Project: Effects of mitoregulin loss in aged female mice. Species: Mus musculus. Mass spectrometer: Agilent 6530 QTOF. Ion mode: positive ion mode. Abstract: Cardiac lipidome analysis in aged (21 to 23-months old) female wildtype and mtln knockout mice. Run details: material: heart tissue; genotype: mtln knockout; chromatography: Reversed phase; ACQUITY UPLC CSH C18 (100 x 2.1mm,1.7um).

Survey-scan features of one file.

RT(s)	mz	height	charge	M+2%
466	757.624	3.7e5	1	13
466	700.529	6.0e4	1	10
466	764.587	4.0e4	-	-
467	752.557	3.5e4	-	-
469	1570.178	1.4e5	1	50
469	1552.132	1.3e5	1	53
471	810.604	8.2e6	1	15
471	811.824	2.6e5	-	-
471	1620.195	1.5e5	1	55
471	814.597	4.2e4	-	-
471	792.557	7.9e6	1	15
471	1584.104	7.8e5	1	55
471	792.773	4.6e5	1	14
471	1602.150	3.2e5	1	53
474	1628.162	7.1e4	1	51
474	1646.208	6.2e4	1	50
474	836.619	2.6e6	1	16
475	1000.563	4.0e4	1	45
476	750.544	5.0e4	1	-
477	1597.197	5.7e4	1	24
478	1578.148	6.4e4	1	50
478	818.607	5.4e5	1	-
479	786.603	7.1e6	1	14
479	786.817	4.4e5	-	-
479	788.825	4.9e4	-	-
480	1572.195	1.4e5	1	49
481	808.584	1.1e5	1	-
481	718.542	6.2e4	-	-
483	848.620	7.7e5	1	16
483	1554.148	5.5e4	1	47
486	768.557	3.1e6	1	14
486	745.623	2.9e5	1	10
486	1536.105	2.1e5	1	46
486	790.550	5.7e4	1	-
486	718.574	1.6e5	1	-
486	1562.116	4.0e4	1	43
487	794.574	3.4e5	1	-
487	796.601	6.0e4	-	-
488	820.624	3.6e5	1	14
488	748.588	1.1e5	1	-
488	862.634	1.3e5	1	15
489	102.128	1.1e6	1	-
489	116.143	2.6e5	1	-
489	118.122	4.0e4	1	-
490	858.600	3.2e4	1	-
491	836.620	1.2e6	1	16
491	774.603	1.6e5	1	-
491	537.536	9.8e4	1	7
491	638.657	4.4e4	1	10
491	624.641	4.2e4	1	10
492	812.619	5.6e5	1	13
492	720.592	1.2e5	1	-
492	1199.983	5.3e4	1	38
493	744.566	3.5e5	-	-
493	771.636	6.0e4	-	-
495	1342.930	4.5e6	1	46
495	680.483	4.5e6	1	12
495	663.457	3.2e6	1	12
495	1325.902	1.8e5	1	41
495	1439.007	1.4e5	1	44
495	1552.112	8.2e4	1	52
495	1347.903	6.0e4	-	-
496	750.562	3.8e6	1	16
496	776.562	2.0e6	1	-
496	778.581	4.5e5	1	15
496	736.545	1.9e5	1	12
496	764.577	3.9e6	1	16
496	1413.006	6.8e4	1	48
497	802.577	4.6e4	1	16
497	634.541	3.5e4	1	10
498	806.571	1.1e5	1	-
498	1348.891	4.0e4	1	-
498	824.618	9.9e4	1	14
499	746.607	1.7e5	1	12
501	685.438	6.9e4	1	11
505	796.611	6.2e4	1	-
506	794.573	2.4e5	1	-
506	800.616	8.7e4	1	15
506	822.634	3.7e4	1	-
506	658.542	5.5e4	1	15
506	770.583	4.5e4	-	-
508	838.634	3.0e5	1	13
509	862.634	2.5e5	1	17
510	752.562	2.4e5	1	10
512	759.640	1.8e6	1	13
512	778.577	1.6e5	-	-
512	781.619	1.0e5	-	-
512	772.622	9.4e4	1	-
512	782.610	5.5e4	-	-
512	786.626	3.7e4	-	-
513	729.426	1.7e5	1	34
513	762.605	1.1e6	1	-
514	784.584	4.3e4	-	-
518	741.556	6.3e4	1	40
518	1576.226	4.0e4	1	50
519	788.620	3.2e6	1	14
519	811.667	3.2e5	1	12
520	810.601	1.4e5	-	-
520	728.561	7.2e4	1	12
520	785.656	4.3e5	1	12
522	796.589	3.1e4	1	-
523	807.624	3.3e4	1	22
525	814.634	2.5e5	1	12
533	615.498	6.1e4	1	9
533	610.541	4.1e4	1	9
533	746.572	4.0e4	1	13
537	636.558	8.4e4	1	11
538	641.513	8.2e4	1	10
539	773.656	2.2e5	1	12
539	795.636	4.0e4	1	14
545	802.633	3.3e4	1	-
547	804.593	1.5e5	1	-
547	799.670	8.2e4	1	14
547	748.622	4.1e4	1	-
547	565.568	3.4e5	1	7
548	652.673	2.6e5	1	9
548	666.689	2.5e5	1	9
549	587.549	3.7e4	1	9
558	691.528	4.5e4	1	13
561	835.667	1.3e5	1	13
563	813.688	1.1e6	1	15
564	787.672	1.7e6	1	14
564	790.652	8.2e4	-	-
564	548.505	6.7e4	1	8
564	791.641	3.1e4	-	-
567	809.653	1.8e5	1	13
567	816.654	1.4e5	1	12
572	1212.725	4.3e4	1	64
572	1142.646	3.8e4	1	58
575	667.529	1.7e5	1	10
575	662.573	1.5e5	1	10
575	769.587	5.2e4	1	42
575	683.502	4.1e4	1	20
582	616.565	4.6e4	1	9
583	594.583	3.7e4	1	9
584	1059.649	2.2e5	1	24
586	643.529	3.2e4	1	10
587	570.444	9.1e4	1	8
589	620.598	3.0e4	1	11
590	801.687	2.4e5	1	12
590	642.580	4.0e4	-	-
591	823.667	4.1e4	1	14
601	593.600	8.5e4	1	9
601	694.720	5.9e4	1	11
601	680.705	5.9e4	1	12
601	615.581	3.1e4	1	9
615	815.703	2.8e5	1	13
615	837.684	6.4e4	1	13
626	647.462	2.4e7	1	14
630	744.593	3.3e4	1	15
632	709.719	3.0e4	1	12
633	622.615	1.0e5	1	9
633	644.597	4.7e4	1	11
636	809.487	1.0e5	1	18
664	814.675	2.5e6	1	19
664	819.628	6.2e4	1	17
665	835.602	5.7e4	1	23
672	130.159	5.8e4	-	-
680	672.627	3.5e4	1	11
681	103.131	1.6e5	-	-
685	102.128	2.1e6	-	-
687	117.146	4.0e4	-	-
690	116.144	5.1e5	-	-
698	1563.009	1.3e5	1	49
700	812.658	6.0e6	1	19
700	795.631	4.5e5	1	17
700	882.735	2.6e5	1	20
700	896.749	8.0e4	1	22
700	814.888	5.9e4	-	-
700	197.080	5.5e4	1	1
700	817.613	4.5e5	1	16
702	833.585	5.6e4	1	-
715	1515.009	5.7e5	1	48
715	1497.980	8.5e4	1	45
715	1519.965	7.1e4	1	43
717	828.687	3.6e4	1	18
718	687.677	6.8e4	1	11
718	774.782	4.0e4	1	16
718	788.798	3.2e4	1	17
722	966.756	4.0e4	1	-
728	1440.990	3.2e4	1	38
729	882.737	5.1e5	1	20
729	892.741	4.0e4	-	-
732	1467.012	8.6e5	1	46
732	1449.983	1.6e5	1	40
732	1471.968	1.4e5	1	40
733	942.757	1.6e5	1	22
734	798.677	6.2e4	1	17
736	992.773	3.0e5	1	24
739	1493.022	7.8e4	1	42
740	1517.023	1.7e5	1	42
740	816.708	3.8e4	1	17
746	923.712	3.5e4	1	23
749	842.725	4.3e4	1	18
750	999.743	3.4e4	1	27
751	994.788	1.7e5	1	25
751	968.773	1.4e5	1	-
753	868.742	1.5e5	1	16
754	892.742	1.2e5	1	-
754	942.757	4.8e4	1	-
756	918.758	2.4e5	1	-
756	894.759	7.9e5	1	20
756	1469.028	3.9e5	1	41
756	1451.998	6.6e4	1	40
756	899.713	5.3e4	1	20
756	1473.984	3.0e4	1	46
757	964.832	1.0e5	1	22
757	978.851	5.1e4	1	23
761	944.775	1.7e6	1	25
761	880.722	1.2e6	1	22
761	950.777	1.3e5	-	-
761	1014.851	1.1e5	1	25
761	1028.866	7.2e4	1	26
761	1495.039	6.4e4	1	45
761	863.693	5.6e4	1	22
761	949.729	1.3e5	-	-
761	951.793	7.8e4	1	-
761	965.703	3.7e4	1	30
762	885.676	4.9e4	1	21
765	968.774	2.5e5	1	-
766	970.787	1.8e5	1	18
766	994.789	1.4e5	1	-
767	975.741	2.9e4	1	-
769	792.700	3.4e4	1	16
772	818.719	8.6e4	1	15
773	967.708	3.2e4	-	-
773	951.737	1.1e5	1	22
773	925.721	6.0e4	1	20
774	946.783	1.0e6	1	25
774	1016.857	9.5e4	1	26
774	1030.872	6.7e4	1	26
774	990.843	5.4e4	1	27
774	1004.858	3.8e4	1	26
775	920.768	6.2e5	1	21
777	844.739	4.9e5	1	16
777	914.814	7.8e4	1	20
777	928.829	4.9e4	1	22
777	849.692	3.4e4	1	19
778	945.771	1.0e5	-	-
779	871.757	5.5e5	1	6
779	970.785	3.3e5	1	48
779	996.800	1.9e5	1	25
779	1471.031	8.1e4	1	39
779	700.626	6.5e4	1	15
780	940.823	1.2e5	1	20
780	954.835	7.6e4	1	20
780	875.700	5.5e4	1	19
780	701.622	2.9e4	1	9
781	973.792	7.4e4	1	-
781	870.754	8.8e5	-	-
781	954.844	7.3e4	-	-
782	868.735	8.3e4	1	-
783	894.753	2.5e5	1	-
783	901.728	2.0e5	1	19
784	896.769	5.7e6	1	22
784	899.005	6.6e4	-	-
784	917.695	5.4e4	1	26
785	966.844	7.4e5	1	21
785	980.859	4.4e5	1	21
785	952.822	5.1e4	1	-
789	920.769	2.4e6	1	-
789	990.846	2.6e5	1	40
789	1004.860	1.6e5	1	-
789	925.733	9.7e4	1	-
790	946.784	2.6e6	1	-
790	1016.861	2.3e5	1	-
790	1030.875	1.4e5	1	-
791	951.741	1.2e5	1	-
791	998.812	6.0e4	1	-
793	967.712	3.0e4	1	-
794	858.754	5.4e4	1	18
795	972.801	1.7e5	1	-
797	884.772	9.0e4	1	19
800	996.799	7.1e4	1	-
800	794.719	5.2e4	1	16
800	927.738	1.1e5	1	21
800	908.765	3.3e4	1	-
801	992.859	2.3e5	1	24
801	1006.874	1.5e5	1	24
801	966.841	4.1e4	-	-
801	980.855	3.1e4	1	22
801	714.613	2.9e4	1	14
802	922.782	2.1e6	1	24
802	897.769	2.5e5	-	-
802	1018.873	1.6e5	1	25
802	1032.888	1.1e5	1	25
802	953.753	8.5e4	1	-
803	948.797	1.8e6	1	25
804	890.809	9.1e4	1	18
804	998.807	6.8e4	1	26
804	904.824	5.7e4	1	18
805	820.733	5.0e5	1	15
805	934.778	4.0e4	1	29
806	846.749	1.5e6	1	19
806	916.825	2.4e5	1	19
806	930.840	1.4e5	1	19
806	851.702	6.4e4	1	16
808	877.722	1.2e5	1	17
808	893.692	2.9e4	1	27
809	956.867	3.4e5	1	20
810	872.766	5.2e6	1	21
810	873.770	3.3e6	1	8
810	942.844	6.0e5	1	22
810	943.843	3.9e5	1	7
810	956.855	3.3e5	1	21
810	928.832	4.4e4	1	-
810	872.776	5.2e6	1	21
810	875.011	5.6e4	-	-
812	955.840	4.4e4	-	-
813	898.791	9.7e6	1	22
813	968.869	8.4e5	1	25
813	982.884	4.7e5	1	23
813	954.849	6.7e4	1	-
813	901.168	4.7e4	-	-
813	898.782	9.5e6	1	23
813	899.786	6.1e6	1	9
813	968.860	8.5e5	1	25
813	982.875	4.8e5	1	23
813	983.878	3.3e5	1	8
813	903.744	1.7e5	1	16
813	954.840	7.0e4	1	-
813	972.808	4.2e4	1	-
813	919.714	3.9e4	1	28
816	896.768	7.3e5	1	-
816	980.858	5.4e4	1	-
817	966.842	6.5e4	1	-
817	922.782	2.4e6	1	-
817	992.859	2.3e5	1	-
817	1006.873	1.3e5	1	-
818	927.761	9.2e4	-	-
818	928.751	5.3e4	-	-
820	1018.875	1.3e5	1	-
821	948.799	1.6e6	1	-
821	1032.890	8.5e4	1	-
822	974.815	1.8e5	1	-
822	953.757	1.0e5	1	-
822	834.751	5.1e4	1	20
822	860.769	1.5e5	1	16
822	930.811	3.3e4	-	-
825	886.787	2.0e5	1	18
826	956.837	4.2e4	-	-
828	924.806	1.6e6	1	23
828	994.882	1.5e5	1	27
828	1008.897	1.0e5	1	23
828	912.804	9.2e4	-	-
828	929.760	9.1e4	1	-
828	1020.898	7.3e4	1	25
828	955.777	5.1e4	-	-
828	1034.913	4.9e4	1	25
829	950.823	9.9e5	1	24
831	829.804	8.9e5	1	16
831	914.895	6.1e4	1	-
832	796.742	6.6e4	1	15
832	828.793	4.8e4	-	-
832	822.760	4.6e5	1	15
832	976.838	1.4e5	1	24
832	906.828	6.6e4	1	19
832	936.806	4.2e4	1	-
833	892.837	7.2e4	1	20
834	853.733	5.5e4	1	17
835	932.871	1.7e5	1	20
835	918.857	3.0e5	1	19
836	848.779	2.3e6	1	19
836	879.752	1.1e5	1	18
837	944.874	6.3e5	1	22
837	958.888	3.4e5	1	21
837	930.853	5.1e4	1	-
837	877.164	3.2e4	-	-
838	874.795	6.9e6	1	21
838	875.022	4.3e5	1	18
840	900.810	8.0e6	1	22
840	903.190	3.8e4	-	-
841	956.870	5.8e4	1	-
842	970.889	7.2e5	1	23
842	984.904	4.0e5	1	23
843	905.768	1.4e5	1	18
843	921.738	3.3e4	1	29
844	926.824	9.7e5	1	23
844	996.900	9.3e4	1	24
844	1010.915	5.6e4	1	23
847	924.808	5.4e5	1	-
847	994.884	4.4e4	1	-
847	1008.898	3.3e4	1	-
848	950.824	1.3e6	1	-
848	976.838	1.5e5	1	-
848	1020.900	9.4e4	1	37
849	955.783	8.4e4	1	-
849	1034.915	6.6e4	1	38
849	836.773	5.0e4	1	17
851	862.791	1.5e5	1	17
851	1002.852	3.2e4	1	-
851	932.837	3.2e4	-	-
853	888.807	3.0e5	1	18
854	914.822	1.8e5	1	21
856	957.792	4.1e4	-	-
857	953.840	2.9e5	1	-
857	978.853	1.3e5	1	24
857	931.778	3.7e4	-	-
860	920.855	2.7e5	1	19
860	934.868	1.7e5	1	19
